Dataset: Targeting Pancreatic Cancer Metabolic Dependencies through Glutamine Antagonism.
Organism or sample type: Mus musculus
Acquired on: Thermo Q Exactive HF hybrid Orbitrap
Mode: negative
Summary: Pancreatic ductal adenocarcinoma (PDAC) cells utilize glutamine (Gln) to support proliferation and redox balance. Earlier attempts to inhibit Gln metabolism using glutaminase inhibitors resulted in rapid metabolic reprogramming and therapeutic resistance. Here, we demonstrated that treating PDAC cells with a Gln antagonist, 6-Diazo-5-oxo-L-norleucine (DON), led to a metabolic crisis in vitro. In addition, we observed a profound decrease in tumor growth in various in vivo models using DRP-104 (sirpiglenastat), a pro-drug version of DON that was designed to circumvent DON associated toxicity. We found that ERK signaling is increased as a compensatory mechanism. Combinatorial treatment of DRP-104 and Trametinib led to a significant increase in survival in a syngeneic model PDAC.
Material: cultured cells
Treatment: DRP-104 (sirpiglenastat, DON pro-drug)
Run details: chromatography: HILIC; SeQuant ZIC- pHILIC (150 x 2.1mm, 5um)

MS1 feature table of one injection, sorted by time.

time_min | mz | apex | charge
0.12 | 193.0704 | 3.4e4 | -
0.12 | 170.0450 | 3.3e4 | -
0.12 | 155.1068 | 3.2e4 | -
0.14 | 121.8775 | 2.0e5 | -
0.14 | 228.9307 | 1.9e5 | -
0.14 | 206.0461 | 1.5e5 | -
0.14 | 77.9901 | 1.5e5 | -
0.14 | 121.8996 | 1.4e5 | -
0.14 | 121.0392 | 1.3e5 | -
0.14 | 235.1696 | 1.3e5 | -
0.14 | 146.0234 | 1.3e5 | -
0.14 | 126.0295 | 1.1e5 | -
0.14 | 171.0191 | 1.1e5 | -
0.14 | 80.0106 | 9.7e4 | -
0.14 | 78.0125 | 9.1e4 | -
0.14 | 312.0100 | 8.9e4 | -
0.14 | 167.0563 | 8.4e4 | -
0.14 | 121.8538 | 8.2e4 | -
0.14 | 114.0185 | 8.2e4 | -
0.14 | 122.9663 | 8.0e4 | -
0.14 | 121.8554 | 7.9e4 | -
0.14 | 78.0015 | 6.9e4 | -
0.14 | 78.0004 | 6.0e4 | -
0.14 | 77.9910 | 5.1e4 | -
0.14 | 126.0547 | 4.5e4 | -
0.14 | 78.0138 | 4.3e4 | -
0.14 | 144.1100 | 3.6e4 | -
0.14 | 141.0905 | 3.4e4 | -
0.14 | 126.0184 | 3.3e4 | -
0.14 | 123.0076 | 3.3e4 | -
0.16 | 149.0457 | 1.6e5 | -
0.16 | 91.0054 | 1.4e5 | -
0.16 | 121.8764 | 1.1e5 | -
0.16 | 239.0588 | 9.4e4 | -
0.16 | 94.9966 | 7.9e4 | -
0.16 | 77.9894 | 7.0e4 | -
0.16 | 78.0124 | 6.7e4 | -
0.16 | 191.1072 | 6.2e4 | -
0.16 | 297.0462 | 4.4e4 | -
0.16 | 144.0448 | 4.1e4 | -
0.16 | 147.0191 | 4.1e4 | -
0.16 | 177.0914 | 3.4e4 | -
0.16 | 166.0395 | 3.1e4 | -
0.16 | 264.1595 | 3.1e4 | -
0.16 | 151.0499 | 2.7e4 | -
0.20 | 116.9330 | 1.5e5 | -
0.20 | 91.0370 | 1.0e5 | -
0.20 | 223.0274 | 7.8e4 | -
0.20 | 121.8751 | 7.5e4 | -
0.20 | 78.0114 | 6.8e4 | -
0.20 | 89.0415 | 6.5e4 | -
0.20 | 168.0488 | 6.3e4 | -
0.20 | 220.1460 | 5.0e4 | -
0.20 | 256.0852 | 4.0e4 | -
0.20 | 163.1116 | 4.0e4 | -
0.20 | 142.0501 | 3.9e4 | -
0.20 | 219.1158 | 3.7e4 | -
0.20 | 135.0300 | 3.2e4 | -
0.26 | 113.0342 | 4.8e4 | -
0.28 | 82.0287 | 1.9e5 | -
0.28 | 171.0665 | 1.8e5 | -
0.28 | 157.0507 | 1.3e5 | -
0.28 | 121.8784 | 6.2e4 | -
0.28 | 124.0395 | 3.8e4 | -
0.28 | 108.0553 | 3.8e4 | -
0.28 | 172.0616 | 3.6e4 | -
0.28 | 160.0500 | 3.1e4 | -
0.28 | 135.0552 | 2.9e4 | -
0.28 | 164.0816 | 2.8e4 | -
0.30 | 82.0399 | 1.9e5 | -
0.30 | 150.0662 | 1.6e5 | -
0.30 | 134.0348 | 1.6e5 | -
0.30 | 118.0398 | 1.6e5 | -
0.30 | 122.0348 | 1.4e5 | -
0.30 | 123.0550 | 1.4e5 | -
0.30 | 110.0346 | 1.3e5 | -
0.30 | 159.0665 | 1.3e5 | -
0.30 | 91.0364 | 1.2e5 | -
0.30 | 81.0446 | 1.2e5 | -
0.30 | 147.0665 | 1.2e5 | -
0.30 | 130.0397 | 1.1e5 | -
0.30 | 131.0350 | 1.1e5 | -
0.30 | 68.0130 | 9.5e4 | -
0.30 | 175.0615 | 9.3e4 | -
0.30 | 124.0503 | 9.0e4 | -
0.30 | 186.0773 | 9.0e4 | -
0.30 | 189.0772 | 6.7e4 | -
0.30 | 144.0556 | 6.3e4 | -
0.30 | 121.8982 | 6.0e4 | -
0.30 | 173.0826 | 5.6e4 | -
0.30 | 162.0661 | 5.4e4 | -
0.30 | 96.0553 | 5.4e4 | -
0.30 | 198.0777 | 5.2e4 | -
0.30 | 108.0191 | 5.2e4 | -
0.30 | 177.0776 | 5.2e4 | -
0.30 | 97.0394 | 5.1e4 | -
0.30 | 127.0502 | 5.1e4 | -
0.30 | 225.0885 | 5.1e4 | -
0.30 | 202.0724 | 4.9e4 | -
0.30 | 190.0725 | 4.9e4 | -
0.30 | 146.0710 | 4.5e4 | -
0.30 | 213.0885 | 4.2e4 | -
0.30 | 183.0670 | 4.1e4 | -
0.30 | 174.0662 | 4.1e4 | -
0.30 | 201.0768 | 3.8e4 | -
0.30 | 165.0772 | 3.6e4 | -
0.30 | 200.0936 | 3.5e4 | -
0.30 | 90.0085 | 3.5e4 | -
0.30 | 216.0878 | 3.4e4 | -
0.30 | 160.0511 | 3.3e4 | -
0.30 | 164.0458 | 3.1e4 | -
0.30 | 178.0615 | 3.1e4 | -
0.30 | 135.0664 | 2.9e4 | -
0.30 | 210.0775 | 2.9e4 | -
0.30 | 116.0241 | 2.7e4 | -
0.32 | 163.1122 | 2.7e4 | -
0.39 | 166.0917 | 7.7e4 | -
0.44 | 139.0058 | 9.1e4 | -
0.46 | 127.9834 | 5.1e4 | -
0.46 | 94.9631 | 4.1e4 | -
0.50 | 106.0199 | 9.3e4 | -
0.50 | 166.0143 | 7.6e4 | -
0.52 | 127.9825 | 5.5e4 | -
0.55 | 89.0414 | 2.9e4 | -
0.59 | 121.0506 | 2.0e5 | -
0.59 | 163.0617 | 1.2e5 | -
0.59 | 82.0398 | 1.2e5 | -
0.59 | 131.0350 | 1.1e5 | -
0.59 | 133.0506 | 1.1e5 | -
0.59 | 110.0347 | 9.4e4 | -
0.59 | 106.0205 | 8.3e4 | -
0.59 | 171.0666 | 8.1e4 | -
0.59 | 166.0153 | 7.3e4 | -
0.59 | 106.0598 | 7.0e4 | -
0.59 | 186.0776 | 6.6e4 | -
0.59 | 150.0662 | 5.1e4 | -
0.59 | 91.0055 | 4.1e4 | -
0.59 | 213.0886 | 3.0e4 | -
0.61 | 118.0398 | 9.0e4 | -
0.61 | 172.0616 | 3.5e4 | -
0.63 | 149.0460 | 5.5e4 | -
0.65 | 166.0925 | 8.1e4 | -
0.65 | 94.9964 | 4.5e4 | -
0.65 | 255.3069 | 3.1e4 | -
0.68 | 162.9591 | 3.9e4 | -
0.68 | 171.1382 | 2.9e4 | -
0.70 | 148.0507 | 6.0e4 | -
0.70 | 127.9833 | 4.8e4 | -
0.70 | 121.8978 | 4.7e4 | -
0.70 | 157.0509 | 4.6e4 | -
0.70 | 175.0619 | 4.2e4 | -
0.70 | 159.0669 | 4.1e4 | -
0.70 | 77.9891 | 4.0e4 | -
0.70 | 94.9630 | 3.9e4 | -
0.70 | 78.0006 | 3.2e4 | -
0.72 | 125.8985 | 6.8e4 | -
0.72 | 121.8531 | 3.7e4 | -
0.74 | 170.0198 | 1.3e5 | -
0.76 | 166.0142 | 7.6e4 | -
0.76 | 94.9624 | 4.2e4 | -
0.76 | 89.0415 | 3.8e4 | -
0.76 | 93.0175 | 3.4e4 | -
0.81 | 91.0050 | 4.4e4 | -
0.81 | 94.9627 | 4.3e4 | -
0.81 | 128.0359 | 3.2e4 | -
0.81 | 255.1581 | 3.1e4 | -
0.81 | 121.8537 | 2.8e4 | -
0.83 | 139.0058 | 1.1e5 | -
0.83 | 166.0150 | 7.4e4 | -
0.85 | 121.8763 | 3.0e4 | -
0.87 | 121.8985 | 2.7e4 | -
0.90 | 154.9463 | 9.6e4 | -
0.96 | 166.0153 | 6.9e4 | -
0.96 | 127.9832 | 5.0e4 | -
1.01 | 121.8737 | 2.9e4 | -
1.03 | 106.0398 | 1.3e5 | -
1.05 | 166.0917 | 7.7e4 | -
1.05 | 94.9960 | 4.4e4 | -
1.07 | 120.9952 | 4.8e4 | -
1.12 | 157.1223 | 9.3e4 | -
1.14 | 168.0492 | 1.0e5 | -
1.14 | 215.8369 | 6.9e4 | -
1.16 | 217.8350 | 2.8e4 | -
1.18 | 89.0415 | 4.1e4 | -
1.18 | 198.8642 | 2.7e4 | -
1.21 | 121.8751 | 3.0e4 | -
1.25 | 121.8767 | 3.1e4 | -
1.32 | 91.0362 | 3.5e4 | -
1.34 | 166.0914 | 7.9e4 | -
1.34 | 94.9958 | 4.4e4 | -
1.34 | 121.8542 | 2.7e4 | -
1.36 | 106.0397 | 1.7e5 | -
1.38 | 132.8666 | 6.2e4 | -
1.38 | 121.8762 | 3.0e4 | -
1.41 | 205.8316 | 1.0e5 | -
1.43 | 203.8336 | 9.7e4 | -
1.43 | 134.8644 | 2.9e4 | -
1.43 | 121.8544 | 2.7e4 | -
1.45 | 196.8660 | 1.8e5 | -
1.45 | 169.0973 | 1.4e5 | -
